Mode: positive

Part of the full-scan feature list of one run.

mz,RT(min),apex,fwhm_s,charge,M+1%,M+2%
159.977,9.05,1.9e1,4,-,-,-
114.976,9.05,8.5e0,4,-,-,-
100.508,9.07,2.4e1,8,-,-,-
146.974,9.08,4.7e0,6,-,-,-
489.130,9.09,1.8e1,6,-,-,-
129.061,9.09,1.3e1,5,-,-,-
440.094,9.09,9.1e0,4,-,-,-
139.993,9.10,3.1e1,10,-,-,-
106.071,9.10,1.2e1,6,-,-,-
113.019,9.10,8.7e0,5,-,-,-
419.228,9.11,7.8e1,4,-,-,-
186.967,9.11,6.0e1,4,-,-,-
425.145,9.11,3.5e1,7,-,-,-
389.190,9.12,5.2e1,5,-,-,-
419.237,9.12,8.3e1,11,-,-,-
147.937,9.12,4.1e0,3,-,-,-
112.015,9.13,6.9e1,4,-,-,-
790.392,9.13,6.5e1,4,-,-,-
265.110,9.13,1.0e1,3,-,-,-
112.522,9.13,1.0e1,3,-,-,-
410.174,9.14,8.9e1,8,-,-,-
466.224,9.14,6.8e1,4,-,-,-
486.104,9.14,4.9e1,8,-,-,-
122.075,9.14,9.1e0,7,-,-,-
221.062,9.14,9.1e0,4,-,-,-
121.068,9.15,8.2e1,9,-,-,-
142.988,9.15,8.1e0,6,-,-,-
420.221,9.16,1.3e1,4,-,-,-
102.092,9.16,9.1e0,5,-,-,-
144.987,9.16,7.8e0,8,-,-,-
159.969,9.17,2.2e1,7,-,-,-
100.511,9.17,1.8e1,3,-,-,-
111.984,9.18,2.8e1,19,-,-,-
112.954,9.18,1.7e1,4,-,-,-
115.969,9.19,2.7e1,11,-,-,-
146.987,9.20,5.1e0,6,-,-,-
449.276,9.21,1.4e1,4,-,-,-
137.984,9.22,1.3e1,4,-,-,-
172.975,9.22,9.1e0,4,-,-,-
117.964,9.23,1.4e1,5,-,-,-
139.024,9.23,9.5e0,2,-,-,-
100.505,9.24,1.7e1,3,-,-,-
208.943,9.24,7.1e0,3,-,-,-
114.965,9.26,9.1e0,5,-,-,-
139.982,9.27,2.1e1,4,-,-,-
142.960,9.27,9.0e0,4,-,-,-
485.311,9.27,8.1e0,5,-,-,-
112.018,9.28,7.0e1,11,-,-,-
110.021,9.28,3.9e1,28,-,-,-
101.071,9.28,1.0e1,6,-,-,-
128.956,9.29,7.6e1,39,-,-,-
149.961,9.29,1.0e1,5,-,-,-
100.962,9.29,5.1e0,6,-,-,-
141.962,9.30,6.8e1,8,-,-,-
182.983,9.31,2.1e1,3,-,-,-
145.949,9.31,1.7e1,3,-,-,-
111.524,9.32,2.3e1,3,-,-,-
126.962,9.32,9.1e0,3,-,-,-
172.983,9.33,4.1e0,4,-,-,-
102.093,9.34,8.1e0,4,-,-,-
119.964,9.34,3.0e0,4,-,-,-
100.014,9.34,1.1e1,13,-,-,-
184.981,9.35,2.2e1,5,-,-,-
305.910,9.35,2.0e0,5,-,-,-
141.967,9.36,8.0e1,5,-,-,-
143.959,9.36,2.3e1,7,-,-,-
112.514,9.37,1.2e1,5,-,-,-
101.062,9.37,8.1e0,5,-,-,-
187.975,9.37,4.1e0,4,-,-,-
284.943,9.37,3.0e0,6,-,-,-
467.312,9.38,2.1e1,3,-,-,-
290.864,9.38,2.0e0,3,-,-,-
112.957,9.39,1.5e1,9,-,-,-
141.009,9.39,9.7e0,3,-,-,-
114.080,9.39,9.5e0,6,-,-,-
167.979,9.39,2.0e0,4,-,-,-
115.966,9.39,3.0e1,10,-,-,-
171.162,9.39,7.1e0,3,-,-,-
186.965,9.40,5.6e1,4,-,-,-
108.962,9.40,5.1e0,5,-,-,-
147.066,9.40,4.1e0,6,-,-,-
154.023,9.42,2.0e0,4,-,-,-
153.988,9.43,1.2e1,4,-,-,-
113.967,9.44,8.7e1,45,-,-,-
130.970,9.44,5.9e1,14,-,-,-
101.009,9.44,5.1e0,4,-,-,-
306.904,9.45,5.1e0,3,-,-,-
101.506,9.45,4.1e0,3,-,-,-
114.014,9.46,3.7e0,4,-,-,-
102.099,9.48,6.1e0,5,-,-,-
155.005,9.49,1.3e1,4,-,-,-
141.964,9.50,7.4e1,4,-,-,-
114.972,9.50,1.4e1,8,-,-,-
139.992,9.50,3.3e1,4,-,-,-
165.982,9.50,9.1e0,4,-,-,-
100.965,9.50,5.1e0,7,-,-,-
119.076,9.50,2.0e0,4,-,-,-
327.012,9.51,7.1e0,4,-,-,-
100.953,9.51,4.1e0,5,-,-,-
331.011,9.51,3.0e0,5,-,-,-
110.019,9.52,3.9e1,8,-,-,-
129.954,9.52,7.1e0,4,-,-,-
163.095,9.52,3.0e0,5,-,-,-
171.998,9.53,1.5e1,4,-,-,-
236.940,9.53,6.1e0,6,-,-,-
147.940,9.55,5.1e0,4,-,-,-
383.227,9.55,2.0e0,3,-,-,-
145.953,9.56,2.3e1,4,-,-,-
140.997,9.56,1.7e1,14,-,-,-
358.826,9.56,5.1e0,4,-,-,-
133.936,9.56,3.0e0,5,-,-,-
101.508,9.57,3.0e0,3,-,-,-
410.795,9.58,5.4e0,6,-,-,-
413.277,9.58,5.1e0,6,-,-,-
171.147,9.58,4.1e0,4,-,-,-
102.092,9.59,6.9e0,4,-,-,-
101.010,9.61,7.1e0,5,-,-,-
149.961,9.61,7.1e0,5,-,-,-
141.964,9.61,7.5e1,6,-,-,-
130.019,9.61,4.1e0,3,-,-,-
115.969,9.62,2.6e1,8,-,-,-
114.968,9.63,8.2e0,5,-,-,-
239.895,9.63,3.0e0,6,-,-,-
130.969,9.64,5.9e1,3,-,-,-
100.513,9.64,2.6e1,7,-,-,-
110.021,9.66,4.2e1,9,-,-,-
103.947,9.66,3.0e0,5,-,-,-
131.930,9.66,3.0e0,2,-,-,-
186.964,9.67,5.6e1,7,-,-,-
160.989,9.67,4.1e0,5,-,-,-
110.522,9.67,6.1e0,4,-,-,-
258.891,9.69,1.5e1,4,-,-,-
171.992,9.69,1.4e1,5,-,-,-
165.991,9.69,9.1e0,5,-,-,-
186.149,9.69,3.0e0,3,-,-,-
449.254,9.70,9.1e0,3,-,-,-
102.523,9.70,3.0e0,4,-,-,-
143.964,9.72,2.9e1,5,-,-,-
154.989,9.72,2.2e1,5,-,-,-
163.981,9.72,4.1e0,5,-,-,-
109.021,9.72,3.0e0,4,-,-,-
111.984,9.72,2.0e1,7,-,-,-
351.220,9.72,3.0e0,3,-,-,-
107.064,9.73,3.0e0,3,-,-,-
125.986,9.74,1.0e1,3,-,-,-
129.037,9.74,5.1e0,8,-,-,-
141.964,9.75,7.9e1,7,-,-,-
241.904,9.75,2.8e1,6,-,-,-
169.977,9.76,1.5e1,5,-,-,-
282.902,9.76,5.7e0,5,-,-,-
337.274,9.76,5.1e0,2,-,-,-
101.070,9.77,1.2e1,11,-,-,-
117.963,9.78,1.0e1,9,-,-,-
129.959,9.78,6.1e0,2,-,-,-
100.950,9.78,5.1e0,2,-,-,-
186.151,9.79,3.0e0,5,-,-,-
131.948,9.80,3.0e0,3,-,-,-
128.953,9.81,6.8e1,7,-,-,-
186.960,9.81,6.6e1,3,-,-,-
159.965,9.81,1.8e1,4,-,-,-
102.087,9.83,7.1e0,5,-,-,-
107.081,9.83,2.0e0,4,-,-,-
145.943,9.83,1.4e1,3,-,-,-
304.909,9.83,5.0e0,3,-,-,-
137.967,9.84,8.1e0,5,-,-,-
213.889,9.84,7.0e0,5,-,-,-
129.953,9.84,6.1e0,4,-,-,-
100.953,9.84,3.0e0,4,-,-,-
111.770,9.84,2.0e0,2,-,-,-
101.003,9.85,5.1e0,4,-,-,-
188.987,9.85,4.1e0,5,-,-,-
139.990,9.87,3.9e1,10,-,-,-
282.930,9.87,3.0e0,4,-,-,-
111.522,9.88,2.8e1,6,-,-,-
114.971,9.88,1.4e1,5,-,-,-
174.947,9.88,3.0e0,5,-,-,-
115.968,9.89,3.2e1,18,-,-,-
113.965,9.89,7.4e1,11,-,-,-
139.028,9.89,1.0e1,3,-,-,-
156.005,9.90,4.1e0,4,-,-,-
112.961,9.92,1.9e1,3,-,-,-
111.983,9.93,2.6e1,6,-,-,-
112.967,9.94,2.1e1,5,-,-,-
101.078,9.94,6.1e0,3,-,-,-
101.040,9.94,5.5e0,6,-,-,-
102.036,9.94,3.0e0,5,-,-,-
100.512,9.96,2.7e1,7,-,-,-
126.970,9.96,8.1e0,3,-,-,-
102.097,9.96,7.7e0,5,-,-,-
102.134,9.96,4.1e0,5,-,-,-
1462.070,9.96,3.0e0,10,-,-,-
144.004,9.97,5.1e0,4,-,-,-
714.590,9.97,3.0e0,3,-,-,-
111.523,9.98,2.7e1,5,-,-,-
114.073,9.98,7.7e0,4,-,-,-
125.969,9.98,6.1e0,5,-,-,-
131.978,9.98,6.1e0,5,-,-,-
112.017,10.00,8.1e1,38,-,-,-
165.058,10.00,3.0e0,5,-,-,-
130.972,10.00,5.7e1,14,-,-,-
